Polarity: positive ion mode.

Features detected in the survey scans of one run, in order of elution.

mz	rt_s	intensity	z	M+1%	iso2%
229.157	91	4.2e1	-	-	-
187.987	91	7.1e0	-	-	-
166.076	92	1.6e1	-	-	-
382.046	93	8.1e0	-	-	-
337.088	94	1.5e1	-	-	-
130.970	94	2.5e1	-	-	-
130.052	95	3.9e1	-	-	-
111.006	95	7.1e0	-	-	-
113.964	95	3.3e1	-	-	-
128.951	96	2.6e1	-	-	-
170.081	96	1.8e1	-	-	-
154.998	96	2.1e1	-	-	-
102.094	98	2.0e1	-	-	-
135.941	98	9.1e0	-	-	-
189.040	98	8.1e0	-	-	-
143.031	99	9.1e0	-	-	-
121.066	100	1.9e1	-	-	-
182.081	100	1.6e1	-	-	-
186.959	100	1.5e1	-	-	-
148.055	100	7.1e0	-	-	-
147.041	101	1.1e1	-	-	-
301.993	101	8.1e0	-	-	-
259.959	101	7.1e0	-	-	-
127.037	101	1.4e1	-	-	-
143.961	102	1.7e1	-	-	-
127.042	102	1.1e1	-	-	-
104.110	102	1.0e1	-	-	-
514.121	103	2.5e1	-	-	-
117.940	103	1.7e1	-	-	-
538.127	103	1.6e1	-	-	-
118.943	104	8.1e0	-	-	-
128.952	105	2.9e1	-	-	-
130.966	105	2.9e1	-	-	-
185.941	106	7.1e0	-	-	-
135.946	106	9.5e0	-	-	-
129.020	107	9.1e0	-	-	-
114.974	107	1.1e1	-	-	-
117.936	108	1.8e1	-	-	-
190.076	108	7.2e0	-	-	-
643.176	109	2.2e1	-	-	-
